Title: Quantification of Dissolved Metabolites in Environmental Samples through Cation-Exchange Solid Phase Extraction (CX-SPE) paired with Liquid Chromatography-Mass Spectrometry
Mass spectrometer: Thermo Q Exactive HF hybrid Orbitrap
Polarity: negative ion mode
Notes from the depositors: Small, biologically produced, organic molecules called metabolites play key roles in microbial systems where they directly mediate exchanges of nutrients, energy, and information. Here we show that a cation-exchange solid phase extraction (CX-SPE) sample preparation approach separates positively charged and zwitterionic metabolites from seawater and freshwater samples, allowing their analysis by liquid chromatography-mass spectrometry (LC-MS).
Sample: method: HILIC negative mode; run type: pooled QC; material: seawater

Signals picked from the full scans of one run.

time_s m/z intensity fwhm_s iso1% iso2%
231 250.145 4.1e4 42 - -
231 136.040 3.9e4 8 - -
231 166.014 3.8e4 20 - -
232 202.979 1.4e5 12 - -
232 125.899 7.8e4 65 - -
232 97.029 4.8e4 25 - -
232 228.070 4.4e4 27 - -
232 61.005 4.2e4 16 - -
232 149.071 3.9e4 12 - -
233 89.013 1.9e5 7 - -
233 194.906 1.6e5 117 - -
233 190.073 1.4e5 21 - -
233 61.017 1.2e5 7 - -
233 119.024 1.1e5 20 - -
233 146.035 1.1e5 24 - -
233 164.035 1.1e5 12 - -
233 142.040 9.7e4 13 - -
233 115.029 8.8e4 13 - -
233 158.035 5.6e4 24 - -
233 197.083 5.2e4 14 - -
233 173.013 4.8e4 8 - -
233 131.061 4.5e4 19 - -
233 227.458 4.4e4 7 - -
234 79.956 2.5e5 9 - -
234 269.042 1.0e5 15 - -
234 237.090 7.3e4 20 - -
234 189.089 5.3e4 32 - -
234 222.078 4.1e4 18 - -
234 150.086 3.9e4 22 - -
235 210.079 1.4e5 15 - -
235 183.067 1.3e5 8 - -
235 156.056 1.1e5 14 - -
235 164.108 1.1e5 6 - -
235 158.072 1.0e5 15 - -
235 127.051 7.8e4 26 - -
235 227.105 6.6e4 8 - -
235 181.052 5.2e4 7 - -
235 93.972 4.8e4 32 - -
235 198.954 4.7e4 76 - -
235 193.073 4.6e4 12 - -
